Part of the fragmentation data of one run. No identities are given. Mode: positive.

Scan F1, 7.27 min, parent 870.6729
177.0888 2,
184.0755 19,
262.0477 3,
307.2602 5,
601.5059 5,
602.5222 7,
652.5476 2,
685.6164 35,
726.5138 20,
771.5729 7,
783.5492 21,
785.5805 100,
787.6099 5,
811.5917 5,
812.6004 80,
812.6290 49,
862.0323 13,
870.6710 59

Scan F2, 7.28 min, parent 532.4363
55.0211 3,
89.0074 3,
89.0600 2,
115.0235 5,
121.0690 3,
133.0851 6,
143.0154 26,
161.0321 2,
165.0910 3,
177.1096 4,
209.1154 6,
233.1911 8,
265.1636 1,
271.1474 3,
277.2160 11,
309.1849 1,
315.1861 1,
329.2153 32,
347.2265 3,
359.2060 1,
403.2340 14,
515.3586 43,
515.4097 100,
530.7234 1,
532.4362 31

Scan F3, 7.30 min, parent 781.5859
184.0734 1,
185.0801 1,
294.3107 1,
295.3214 1,
308.3062 1,
387.2889 5,
388.2944 16,
389.2965 17,
390.2989 8,
392.2913 4,
393.2946 7,
394.2983 8,
395.3084 2,
467.3248 1,
510.2849 1,
512.3123 1,
513.3046 1,
638.5290 1,
638.5617 1,
639.5719 2,
640.5728 14,
762.6024 1,
763.5616 1,
763.5959 2,
781.5839 100

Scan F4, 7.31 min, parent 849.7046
184.0729 10,
762.5955 100,
849.7000 7

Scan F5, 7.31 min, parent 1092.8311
163.1122 3,
165.0920 4,
369.2150 4,
428.0159 6,
429.3693 100,
763.6181 2,
789.5571 6,
790.0516 7,
790.0643 11,
790.0765 2,
790.5356 4,
790.5601 18,
1092.8234 43

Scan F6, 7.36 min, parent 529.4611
57.0726 2,
71.0899 3,
165.0459 1,
219.1792 11,
233.1879 2,
235.1686 11,
487.4359 14,
529.4551 100

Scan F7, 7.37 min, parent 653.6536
88.1130 30,
264.2672 7,
530.5129 3,
548.5429 19,
566.5370 8,
566.5590 4,
636.4128 9,
653.6531 100

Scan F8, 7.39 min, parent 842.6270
184.0721 7,
185.0754 8,
186.0705 5,
197.0736 10,
197.0855 10,
233.1933 11,
659.5271 23,
679.5620 42,
701.5337 24,
701.5545 24,
783.5177 100,
783.5499 55,
784.5899 73,
799.5193 20,
825.5540 10,
825.6012 46

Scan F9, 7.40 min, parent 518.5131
89.0593 11,
151.0968 70,
252.2640 3,
319.2798 4,
389.2996 13,
501.4303 22,
518.5182 100

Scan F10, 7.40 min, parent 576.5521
57.0723 4,
89.0608 7,
121.0644 5,
133.0842 15,
147.0801 3,
165.0900 9,
177.1142 12,
191.1059 3,
195.1226 20,
209.1165 2,
221.1366 2,
233.1892 13,
255.1629 2,
277.2166 27,
303.2368 2,
309.2756 5,
315.1801 3,
321.2440 6,
391.3379 2,
447.2576 23,
447.3364 4,
559.3824 100,
576.5538 56

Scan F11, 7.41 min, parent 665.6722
234.1888 1,
252.2682 3,
264.2672 36,
277.2166 1,
278.2134 1,
282.2781 6,
348.2512 1,
349.2594 1,
518.5276 3,
530.5257 7,
548.5396 100,
566.5488 29,
648.4337 8

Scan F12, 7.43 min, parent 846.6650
184.0719 11,
661.6125 45,
705.5816 5,
787.5366 2,
788.6104 100,
829.4857 1

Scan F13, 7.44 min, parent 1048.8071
313.2737 2,
429.3724 100,
603.4016 2,
658.5084 2,
658.5287 2,
658.5707 1,
1048.7972 76

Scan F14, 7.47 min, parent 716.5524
100.1147 4,
311.2544 1,
313.2748 2,
325.2708 13,
325.2944 1,
339.2884 15,
344.1999 1,
356.9758 2,
378.2776 12,
392.2907 8,
446.2152 3,
575.5030 5,
575.5332 7,
575.5505 3,
601.5182 5,
609.2476 5,
681.4509 2,
716.5596 100

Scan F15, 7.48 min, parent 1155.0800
537.3935 2,
538.3978 3,
588.5308 100,
588.5719 2,
589.4783 13,
589.5366 15,
640.4811 2,
762.5495 3,
763.5535 2,
763.5964 7,
764.5737 8,
810.5793 3,
948.6359 1,
1136.7417 6,
1146.2192 9,
1146.7064 4

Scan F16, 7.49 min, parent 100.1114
53.0410 3,
53.0446 2,
55.0567 100,
58.0285 2,
83.0875 87,
100.1143 88

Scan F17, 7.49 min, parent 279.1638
77.0397 4,
98.9755 100,
149.0173 13,
149.0230 12,
158.9950 63,
159.0316 62,
171.0376 3,
201.0415 65,
219.0429 8,
219.0540 24,
219.0868 15

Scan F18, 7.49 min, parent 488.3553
133.0842 10,
147.0842 5,
165.0939 9,
233.1922 6,
277.2216 5,
359.2053 61,
471.3234 89,
471.3454 9,
488.3527 100

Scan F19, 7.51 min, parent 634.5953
119.0839 1,
133.1005 1,
147.1187 1,
157.0987 1,
171.1164 2,
185.1312 1,
187.1473 1,
189.1647 2,
199.1486 2,
203.1797 7,
239.1433 1,
239.2345 1,
257.2469 2,
259.2405 2,
269.2277 10,
287.2377 17,
313.2739 100,
361.2745 17,
599.5009 19,
617.5142 33

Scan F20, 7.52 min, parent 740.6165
313.2762 7,
350.3350 17,
557.4783 10,
599.5011 100,
641.5775 21,
680.4926 4,
681.4904 61,
699.3716 15,
723.4337 7,
723.4622 11,
740.6199 39

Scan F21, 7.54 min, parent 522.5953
132.1392 12,
522.5976 100

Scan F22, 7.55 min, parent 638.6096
109.1065 1,
159.0171 2,
279.1134 2,
283.2633 11,
311.2915 10,
311.3061 4,
313.2752 1,
335.1754 1,
338.2846 1,
339.2886 4,
340.2958 3,
341.3004 2,
367.3264 3,
368.3279 4,
509.1654 1,
509.1862 1,
565.2531 4,
603.5257 7,
620.5963 1,
621.3035 15,
621.5407 2,
638.6038 100

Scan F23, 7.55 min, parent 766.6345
100.1141 9,
103.1309 9,
133.0835 5,
184.0716 29,
191.0946 4,
233.1807 5,
277.2161 10,
293.2173 11,
361.2754 44,
367.2709 8,
406.2886 8,
406.3153 28,
421.2780 19,
484.2882 9,
575.5037 5,
577.5147 23,
580.5234 10,
581.5260 17,
581.5516 17,
625.5146 75,
625.5468 13,
651.4785 5,
651.5301 100,
707.4755 16,
723.4769 11,
725.3611 6,
749.5005 29,
766.6325 37

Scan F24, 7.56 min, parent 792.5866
184.0700 5,
341.3040 4,
387.2905 18,
406.3069 10,
406.3300 1,
482.3226 1,
564.5419 2,
607.5566 6,
649.4681 2,
651.5288 100,
774.5606 2,
790.0472 2

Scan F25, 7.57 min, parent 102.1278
57.0740 1,
58.0658 1,
60.0470 19,
60.0835 22,
102.1301 100

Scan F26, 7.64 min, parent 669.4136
387.2754 2,
669.4177 100

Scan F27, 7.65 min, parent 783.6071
124.9978 4,
184.0726 100,
185.0780 18,
252.2679 4,
253.2736 7,
264.2672 22,
265.2725 14,
389.2978 5,
390.3122 8,
391.3094 8,
391.3275 4,
392.3067 5,
393.2871 8,
580.5566 8,
591.5879 8,
600.5068 13,
602.5837 5,
603.5870 71,
605.6042 16,
620.6013 8,
621.5967 22,
642.5634 6,
642.5821 13,
723.4936 5,
724.4932 13

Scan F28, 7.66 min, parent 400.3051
88.1120 2,
121.0641 4,
121.0756 3,
133.0877 3,
165.0879 10,
177.1125 2,
183.0979 9,
271.1502 100,
383.2789 99,
400.3030 64

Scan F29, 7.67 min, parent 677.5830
59.0632 16,
351.2253 1,
579.5336 13,
579.5519 3,
579.5898 1,
677.5778 100

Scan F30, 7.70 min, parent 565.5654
59.0622 2,
173.0810 1,
281.2948 9,
282.2756 25,
282.2932 6,
299.3063 16,
309.3244 9,
310.3109 20,
327.3326 3,
547.5659 2,
548.3777 5,
565.5627 100

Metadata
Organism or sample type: Rattus norvegicus
Study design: Rats selectively bred for low (LCR) or high (HCR) running capacity were sampled at rest or after 10 minutes of exercise. Mitochondria isolated from gastrocnemius muscle were profiled by lipidomics-style LC-MS. The design compares exercise versus rest and the two lines.
Strain: high capacity runner (HCR)
Treatment: 10 minutes exercise
Material: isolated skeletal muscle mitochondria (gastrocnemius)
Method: positive mode
Study: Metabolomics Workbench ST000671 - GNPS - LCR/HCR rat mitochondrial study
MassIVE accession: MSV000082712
